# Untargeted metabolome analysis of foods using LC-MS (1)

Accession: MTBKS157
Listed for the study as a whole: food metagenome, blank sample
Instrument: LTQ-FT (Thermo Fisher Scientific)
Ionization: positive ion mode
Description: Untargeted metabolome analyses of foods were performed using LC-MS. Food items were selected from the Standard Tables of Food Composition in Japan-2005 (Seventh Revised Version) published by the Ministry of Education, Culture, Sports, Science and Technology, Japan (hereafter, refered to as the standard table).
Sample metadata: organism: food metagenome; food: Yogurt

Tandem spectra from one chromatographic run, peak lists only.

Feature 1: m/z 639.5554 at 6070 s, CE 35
> 623.2564;55
> 622.5299;90
> 621.5359;100
> 612.3482;40
> 611.4142;44
> 608.5736;6
> 586.8704;6
> 583.3716;7
> 564.2256;9
> 545.6712;11
> 509.1478;8
> 495.7039;6
> 467.7686;8
> 435.4629;11
> 425.1929;10
> 423.3370;10
> 407.1913;16
> 390.3728;37
> 389.4501;40
> 387.2988;25
> 385.0995;6
> 373.3533;25
> 372.4468;19
> 371.4117;16
> 370.2605;14
> 369.2393;15
> 358.3515;8
> 315.2997;6
> 309.8323;8
> 297.3280;6
> 294.7322;9
> 286.2238;8
> 283.7107;21
> 248.9164;7
> 235.2988;9
> 230.0739;6

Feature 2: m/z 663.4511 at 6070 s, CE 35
> 645.3026;3
> 607.3580;100
> 551.4467;51
> 495.2882;6

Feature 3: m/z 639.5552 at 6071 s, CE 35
> 623.5381;25
> 622.5704;100
> 621.5551;45
> 612.9370;6
> 612.2786;14
> 611.3748;20
> 605.6730;3
> 605.0609;4
> 597.5886;6
> 591.2986;3
> 584.6707;3
> 582.1172;6
> 573.3800;8
> 566.9241;8
> 559.6317;4
> 545.2889;4
> 540.7155;3
> 482.7534;5
> 481.4402;4
> 478.4615;3
> 425.5241;3
> 408.0473;3
> 407.0978;13
> 395.2809;3
> 392.1588;3
> 390.2191;15
> 389.2442;28
> 387.1034;5
> 372.3986;12
> 371.1395;29
> 369.3607;25
> 289.2739;8
> 233.2895;10
> 213.2611;3

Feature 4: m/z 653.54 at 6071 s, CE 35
> 636.7084;7
> 635.7811;100
> 635.1409;23
> 621.9672;8
> 618.4227;4
> 617.8218;11
> 607.1829;4
> 599.6093;22
> 594.6135;4
> 593.5198;11
> 583.3824;10
> 580.5662;4
> 577.4323;3
> 550.7299;4
> 516.8525;4
> 514.9792;4
> 505.4620;4
> 481.4767;13
> 471.4706;7
> 457.4211;11
> 443.3209;17
> 441.3631;7
> 439.4082;26
> 430.4272;4
> 426.4282;6
> 406.8134;7
> 401.3596;20
> 383.3987;13
> 359.0875;7
> 339.3306;5
> 323.3881;15
> 285.1478;3
> 271.0225;5
> 265.1838;12
> 235.1615;4
> 219.1674;9

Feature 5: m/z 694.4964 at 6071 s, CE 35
> 663.4369;100
> 607.3466;6

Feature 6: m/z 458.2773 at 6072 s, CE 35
> 441.1676;41
> 440.3612;100
> 430.4706;6
> 427.2451;28
> 425.9897;4
> 422.9935;13
> 422.0173;13
> 417.1424;17
> 412.3758;9
> 409.3111;29
> 408.2475;21
> 405.2989;8
> 389.3883;9
> 388.4225;11
> 380.9881;6
> 380.2849;14
> 372.9715;6
> 369.0580;6
> 366.4037;7
> 327.0185;6
> 325.3122;7
> 278.3205;7
> 266.3172;12
> 261.2882;7
> 212.9135;7
> 211.0877;4
> 208.1753;6
> 207.1825;24
> 205.0896;4
> 186.8919;8
> 180.0667;4
> 178.9207;8
> 167.1261;13
> 153.1407;5
> 137.0178;13
> 131.0959;9

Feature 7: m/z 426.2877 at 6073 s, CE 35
> 424.4354;3
> 409.1286;18
> 408.0684;100
> 398.1432;7
> 390.3883;6
> 384.0977;7
> 380.2580;10
> 372.3140;4
> 370.0909;4
> 359.0631;9
> 356.1777;4
> 353.0377;3
> 339.2348;10
> 281.1097;7
> 275.1077;4
> 271.2272;4
> 188.9330;6
> 136.9472;6

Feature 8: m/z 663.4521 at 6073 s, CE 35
> 607.4448;100
> 591.4592;3
> 590.2330;3
> 551.2742;22
> 527.5662;3

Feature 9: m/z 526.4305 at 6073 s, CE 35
> 509.1774;100
> 327.1968;13

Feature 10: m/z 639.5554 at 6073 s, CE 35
> 622.4254;100
> 621.5393;48
> 612.4841;79
> 611.4816;10
> 605.6541;24
> 591.7726;18
> 572.7560;11
> 536.2719;6
> 531.1972;20
> 528.0788;16
> 482.5622;5
> 479.7398;9
> 473.3340;30
> 428.3651;4
> 425.1897;13
> 369.3921;10
> 353.1154;21
> 249.2816;15

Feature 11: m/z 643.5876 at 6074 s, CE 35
> 626.4269;59
> 625.3680;100
> 612.5800;30
> 611.2335;17
> 608.5684;28
> 607.4634;14
> 598.1547;5
> 594.3356;11
> 593.5156;12
> 573.3020;8
> 568.7873;6
> 565.5134;5
> 536.4821;10
> 510.7784;13
> 493.5550;7
> 492.0237;4
> 490.4108;8
> 487.5157;11
> 477.0665;10
> 471.2374;9
> 455.3664;14
> 448.0656;4
> 438.0502;5
> 434.3149;7
> 429.3120;8
> 415.4395;6
> 408.9446;9
> 397.3925;5
> 376.2780;16
> 365.2863;9
> 343.1519;5
> 335.7935;12
> 323.3120;13
> 292.2436;6
> 262.7618;13
> 220.0561;7

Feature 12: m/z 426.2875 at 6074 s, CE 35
> 409.3170;52
> 408.3260;100
> 398.4241;34
> 395.0573;39
> 394.3023;12
> 390.4340;74
> 384.8665;89
> 381.3346;14
> 377.3329;5
> 374.8588;14
> 371.3463;15
> 370.3697;11
> 364.2119;12
> 358.9023;7
> 350.4248;9
> 336.1838;26
> 334.1797;9
> 327.8625;8
> 323.2632;27
> 316.1789;7
> 285.7861;18
> 265.2066;9
> 263.1371;21
> 246.2244;19
> 244.9851;12
> 223.2743;18
> 215.9491;11
> 200.7853;6
> 190.9713;35
> 166.1488;6
> 164.8073;7
> 163.0877;32
> 149.0227;22
> 140.9514;5
> 132.8782;12
> 132.0288;9

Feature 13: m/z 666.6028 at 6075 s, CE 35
> 649.6799;20
> 648.5030;100
> 643.1314;10
> 639.7548;17
> 638.2017;10
> 616.6201;13
> 613.9916;10
> 613.2457;31
> 610.5614;38
> 609.4542;35
> 602.3648;12
> 599.2941;29
> 594.4431;28
> 587.7686;9
> 568.2072;14
> 553.3790;16
> 540.4904;14
> 532.5062;20
> 522.7039;39
> 521.5281;26
> 512.7994;10
> 511.9481;35
> 494.3893;82
> 493.5641;33
> 488.7449;13
> 481.4031;12
> 465.5263;11
> 454.8983;16
> 431.4072;10
> 424.3618;27
> 395.4247;13
> 373.8189;11
> 371.2096;11
> 322.0858;9
> 305.2944;9
> 254.2710;9

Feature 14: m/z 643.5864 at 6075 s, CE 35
> 626.3420;100
> 625.2486;41
> 612.3196;22
> 607.9676;11
> 597.3307;27
> 594.5978;12
> 589.5912;3
> 583.2927;4
> 579.8286;9
> 573.1281;8
> 555.4408;5
> 520.1782;4
> 511.4045;11
> 508.2117;3
> 460.0414;3
> 452.3432;9
> 449.1427;13
> 447.2924;5
> 434.1232;7
> 432.2201;4
> 385.2731;5
> 376.3399;6
> 370.0103;5
> 352.2053;8
> 332.1009;8
> 287.2323;6
> 285.3109;3
> 267.1145;6

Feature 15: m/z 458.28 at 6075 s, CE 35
> 441.2395;63
> 440.0500;100
> 431.8260;9
> 430.4916;12
> 426.8434;8
> 426.1414;22
> 424.0351;6
> 417.0069;6
> 413.2384;11
> 409.2736;10
> 408.3576;12
> 404.1446;10
> 403.4310;8
> 387.9392;16
> 383.9516;5
> 375.2524;5
> 371.8728;11
> 370.1241;13
> 364.7571;14
> 353.1474;5
> 349.2331;4
> 340.3819;4
> 339.0944;8
> 323.2908;13
> 314.9188;4
> 296.9601;9
> 295.2411;9
> 290.0627;4
> 268.1723;5
> 230.1788;7
> 210.7806;5
> 171.0940;6
> 154.9755;4
> 147.1784;6
> 139.0085;5

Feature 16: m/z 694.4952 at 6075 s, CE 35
> 675.8672;7
> 663.3904;100
> 607.4529;6
> 563.5605;3

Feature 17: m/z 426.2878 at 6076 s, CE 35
> 409.2677;45
> 408.4368;100
> 407.6538;29
> 397.6704;16
> 395.9950;8
> 395.3431;16
> 391.1772;45
> 390.4194;17
> 380.2625;7
> 377.1201;12
> 371.1700;14
> 369.4545;6
> 368.4466;12
> 367.2525;7
> 365.0933;8
> 357.3705;17
> 356.4112;10
> 339.2354;29
> 337.3677;9
> 322.1948;21
> 315.0461;36
> 281.1915;14
> 272.0561;11
> 263.2095;7
> 238.2635;7
> 236.9222;5
> 229.1943;9
> 227.0979;12
> 223.0951;14
> 216.0914;10
> 213.1697;21
> 207.1474;7
> 195.2328;9
> 191.2315;6
> 188.9699;8
> 167.1781;16

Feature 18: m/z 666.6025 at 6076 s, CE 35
> 648.6993;31
> 647.5219;4
> 635.2265;21
> 630.4592;8
> 628.1033;9
> 622.3226;13
> 620.7576;6
> 617.0589;9
> 610.5302;30
> 609.3449;5
> 604.5477;5
> 599.5856;6
> 596.7983;4
> 595.7204;4
> 594.6009;8
> 592.8064;5
> 588.5021;11
> 560.6153;5
> 554.4405;7
> 552.6444;8
> 540.4932;19
> 533.4059;12
> 522.5156;100
> 521.4548;12
> 514.2662;6
> 512.1275;20
> 494.5098;69
> 493.7000;18
> 459.3937;4
> 435.4623;4
> 412.3798;10
> 337.2087;5
> 333.2166;9
> 328.1291;5
> 311.3843;6
> 272.1689;4

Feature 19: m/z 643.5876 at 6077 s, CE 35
> 626.3983;53
> 625.7012;100
> 625.0167;43
> 616.6606;21
> 615.9570;19
> 609.4428;11
> 607.3332;13
> 602.4684;10
> 593.8265;6
> 585.9990;22
> 583.9963;10
> 583.3746;33
> 582.0967;5
> 580.2247;5
> 573.2464;4
> 537.1331;10
> 514.4774;28
> 513.0379;17
> 508.3956;16
> 492.3644;13
> 487.1931;7
> 482.2324;27
> 441.5020;5
> 434.2504;18
> 419.2202;9
> 392.1165;5
> 372.2689;9
> 349.3751;25
> 309.0759;6
> 301.0167;12
> 294.7945;25
> 288.0527;8
> 286.8988;15
> 283.1385;5
> 224.9236;5
> 191.1027;8

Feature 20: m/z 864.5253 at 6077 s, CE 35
> 847.9655;4
> 847.2035;100
> 846.5712;10
> 845.6297;12
> 803.5734;5
> 743.2586;70
> 699.1733;5
> 639.4723;5
> 638.8525;10
> 523.0824;3
> 477.3524;10
> 460.6952;7
> 374.7827;5
> 370.9504;5
> 355.3548;3
> 329.2617;6
> 315.3186;10
> 311.3136;4
> 295.2398;5

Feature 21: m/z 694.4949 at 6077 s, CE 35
> 663.4696;100
> 607.6486;12

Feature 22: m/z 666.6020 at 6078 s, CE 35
> 649.4194;24
> 648.4700;55
> 635.6338;7
> 634.4432;8
> 631.3362;43
> 617.3920;30
> 616.3456;7
> 606.7195;26
> 594.6990;38
> 583.3082;11
> 565.5574;10
> 563.0244;10
> 554.2525;8
> 540.4211;12
> 522.2841;100
> 514.4355;23
> 512.3495;44
> 511.0430;25
> 498.2200;8
> 494.5760;42
> 493.2625;8
> 471.6506;9
> 470.4802;20
> 466.2991;8
> 463.6862;14
> 448.1163;15
> 424.3016;16
> 401.2201;13
> 384.3743;8
> 383.4202;23
> 350.8884;11
> 343.3290;11
> 319.6758;17
> 311.3445;13
> 309.2931;9
> 191.2257;9

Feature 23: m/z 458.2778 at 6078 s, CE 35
> 441.2956;58
> 440.1651;100
> 427.0598;40
> 423.3234;3
> 421.8709;9
> 412.1816;23
> 409.0215;20
> 395.3250;6
> 394.4347;29
> 387.1685;8
> 355.1094;3
> 336.1766;5
> 334.9785;3
> 330.0326;9
> 321.0379;8
> 306.9418;6
> 292.2113;26
> 286.9277;3
> 279.8438;5
> 274.1943;9
> 268.8186;4
> 235.2079;4
> 233.0091;5
> 206.7651;24
> 205.1632;11
> 195.1117;6
> 187.0551;17
> 180.9950;6
> 136.9527;5

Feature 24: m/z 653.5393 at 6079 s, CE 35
> 636.8937;16
> 635.4935;100
> 617.2570;4
> 604.4052;8
> 599.4832;9
> 583.0216;4
> 561.3633;7
> 542.4669;5
> 527.4932;4
> 521.5040;8
> 493.7267;6
> 472.4497;4
> 467.2664;14
> 465.5281;6
> 459.2242;8
> 443.2692;5
> 401.3239;8
> 389.4135;4
> 383.2350;8
> 382.1191;6
> 363.1159;10
> 334.9828;7
> 331.3956;6
> 265.2290;4

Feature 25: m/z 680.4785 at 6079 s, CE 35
> 663.6249;53
> 662.1812;100
> 648.7219;11
> 645.4401;25
> 643.5916;11
> 636.7950;8
> 631.2396;13
> 630.6203;22
> 628.4984;9
> 627.4102;4
> 621.6774;11
> 618.4581;4
> 617.3716;16
> 613.5888;8
> 612.7025;17
> 600.3928;22
> 583.1710;5
> 535.5515;10
> 533.5891;6
> 531.4053;7
> 527.0289;4
> 525.1404;7
> 523.6669;12
> 513.2228;4
> 482.3413;9
> 437.8071;6
> 435.0346;17
> 425.7089;12
> 397.7115;15
> 393.3054;12
> 375.4363;16
> 367.4089;15
> 364.8970;4
> 357.4147;7
> 313.2895;9
> 280.0051;8

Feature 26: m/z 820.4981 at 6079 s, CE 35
> 803.2661;100
> 801.9854;9
> 785.9605;6
> 775.0485;4
> 764.4655;4
> 699.4388;40
> 655.7268;9
> 653.1419;5
> 627.8361;3
> 610.0443;4
> 545.8623;5
> 477.0519;5
> 433.5149;13
> 417.0585;3
> 383.3519;5
> 329.2881;11
> 297.0266;5
> 251.1303;4

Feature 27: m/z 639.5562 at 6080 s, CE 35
> 621.5464;100
> 612.1929;3
> 611.5645;38
> 607.7516;3
> 583.2222;9
> 523.7808;4
> 439.3098;4
> 407.1204;14
> 391.1476;5
> 389.4047;39
> 388.7977;13
> 387.2347;5
> 373.2066;6
> 371.3405;26
> 369.2349;10
> 351.2836;3
> 327.7061;4
> 218.9622;4

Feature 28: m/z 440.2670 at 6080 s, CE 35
> 423.3269;13
> 422.2682;100
> 412.6627;10
> 409.2177;10
> 404.9594;16
> 404.2608;14
> 394.7140;9
> 391.1367;6
> 390.4062;5
> 384.3106;4
> 383.4055;5
> 381.4091;5
> 379.4455;4
> 372.9754;4
> 369.1906;3
> 363.4422;5
> 353.0659;6
> 328.1943;5
> 311.3495;5
> 277.1144;4
> 221.0423;4
> 215.2760;4
> 195.1837;5
> 186.9341;4
> 185.2151;6
> 175.2215;5
> 169.1528;3
> 164.9181;3
> 161.0887;3
> 142.9042;5
> 132.9376;3

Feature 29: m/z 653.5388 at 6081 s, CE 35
> 635.4974;100
> 634.6849;5
> 617.5804;10
> 599.5403;23
> 597.6199;3
> 585.0143;4
> 583.9312;6
> 567.4573;6
> 564.3050;6
> 542.9192;7
> 540.4229;9
> 539.2960;5
> 536.4210;5
> 527.5469;5
> 508.9687;6
> 470.9860;6
> 454.1426;6
> 445.5183;7
> 443.3140;18
> 439.2858;18
> 437.3084;9
> 401.2334;20
> 389.1799;17
> 383.4528;5
> 372.9000;12
> 350.9895;3
> 323.2893;3
> 287.8264;5
> 265.3053;13
> 218.9279;16
> 200.9849;11

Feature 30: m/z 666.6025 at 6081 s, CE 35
> 649.5811;100
> 636.4150;21
> 631.8427;17
> 626.2820;13
> 621.6754;6
> 620.8873;5
> 614.5353;5
> 613.7396;9
> 611.2514;8
> 607.4175;14
> 605.5184;9
> 600.6345;11
> 597.1417;20
> 593.6235;8
> 541.3383;19
> 540.1955;9
> 538.9317;7
> 523.6711;71
> 522.8268;23
> 521.4919;19
> 505.4462;19
> 501.3184;5
> 493.7946;13
> 469.3123;5
> 466.3406;9
> 459.4672;12
> 452.8197;6
> 449.2743;12
> 431.3339;7
> 415.1075;6
> 389.3001;9
> 385.3992;32
> 379.4479;10
> 369.3112;6
> 350.9553;13
> 253.1323;11

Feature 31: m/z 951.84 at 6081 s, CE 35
> 935.9542;100
> 934.3511;35
> 889.8282;74
> 888.5983;31
> 873.7545;31
> 643.5200;67
> 388.2695;54
> 311.1055;41

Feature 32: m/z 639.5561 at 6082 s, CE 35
> 621.5930;100
> 620.5361;4
> 611.4153;40
> 603.5694;4
> 593.4743;3
> 589.8135;7
> 583.1484;18
> 569.8450;4
> 563.7134;3
> 554.1146;4
> 553.3433;5
> 551.3157;3
> 481.6774;4
> 449.2458;5
> 411.0897;5
> 406.7346;5
> 389.2962;43
> 387.2756;13
> 372.6884;10
> 371.2911;32
> 301.1613;4
> 249.2033;8
> 231.0266;4

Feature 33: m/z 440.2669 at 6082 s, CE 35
> 423.0644;12
> 422.1685;100
> 421.1787;8
> 412.3390;3
> 409.0919;3
> 404.8973;8
> 403.2473;9
> 399.0782;3
> 393.9525;4
> 387.1165;13
> 384.2777;10
> 378.4323;3
> 368.2339;5
> 366.8251;6
> 365.8564;6
> 360.8226;3
> 357.3310;4
> 295.0363;11
> 277.2115;7
> 263.0999;8
> 258.2417;10
> 255.1754;4
> 227.2045;4
> 185.2247;5
> 172.9567;4
> 161.1239;3
> 146.8701;6

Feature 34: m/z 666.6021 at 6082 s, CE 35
> 658.4869;9
> 650.6361;7
> 649.4355;100
> 640.0395;6
> 635.3594;10
> 631.4236;11
> 623.5247;14
> 621.8897;11
> 618.6241;10
> 600.4799;18
> 597.2628;8
> 595.5173;20
> 579.2900;6
> 563.0703;12
> 561.2488;6
> 558.7311;9
> 551.4373;7
> 549.1022;16
> 541.2609;12
> 540.3492;15
> 539.3478;11
> 530.6269;6
> 525.5025;8
> 523.6168;78
> 522.7350;6
> 521.8671;12
> 509.7383;7
> 469.2462;9
> 417.3613;9
> 401.2530;9
> 399.2840;9
> 384.4462;38
> 383.1389;11
> 370.2275;8
> 297.3603;7
> 225.1755;6

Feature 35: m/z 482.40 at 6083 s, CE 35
> 465.2992;100
> 446.9494;3
> 433.2353;4
> 282.9690;3

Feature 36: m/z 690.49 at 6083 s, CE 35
> 673.0983;23
> 672.0190;100
> 655.4947;16
> 654.4990;17
> 653.5215;31
> 646.4118;37
> 641.3752;10
> 555.7085;17
> 540.5323;11
> 539.3931;41
> 531.4510;13
> 527.5443;11
> 400.0217;9
> 307.1320;12

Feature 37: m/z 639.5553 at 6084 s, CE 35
> 622.3938;9
> 621.6443;100
> 611.7328;41
> 607.8773;4
> 607.1739;5
> 603.6303;5
> 593.1282;5
> 583.2958;8
> 581.3885;8
> 551.6172;8
> 535.2281;4
> 523.5554;25
> 513.1758;7
> 495.3627;3
> 430.2964;6
> 406.8713;8
> 389.3669;34
> 387.3892;3
> 375.2910;3
> 371.4014;27
> 369.4180;10
> 360.3166;8
> 345.0527;4
> 274.8816;4
> 245.1618;6
> 239.1411;6

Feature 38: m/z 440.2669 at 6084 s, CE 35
> 423.1510;50
> 422.2268;100
> 405.2128;11
> 404.3497;6
> 403.4749;27
> 395.3878;5
> 394.1181;6
> 393.4639;12
> 391.1673;5
> 390.4023;14
> 389.1655;3
> 387.1405;8
> 383.6578;33
> 371.0050;7
> 368.1172;3
> 365.7893;13
> 362.8144;10
> 353.2780;17
> 339.2813;4
> 325.0388;6
> 296.6760;5
> 282.9285;8
> 281.2119;11
> 277.1830;14
> 259.1854;16
> 245.1467;4
> 223.1717;6
> 215.1520;7
> 209.2015;5
> 204.9033;6
> 197.1141;4
> 166.8169;3
> 155.0162;6
> 137.1497;4

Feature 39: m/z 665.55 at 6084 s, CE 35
> 647.5983;8
> 609.4918;18
> 608.5867;6
> 561.4246;4
> 559.5190;3
> 553.4734;4
> 552.4887;4
> 539.1798;33
> 521.5301;100
> 493.5435;4
> 383.4719;30

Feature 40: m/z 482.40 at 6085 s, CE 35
> 465.2763;100
> 464.4663;11
> 451.2562;3
> 283.2379;4
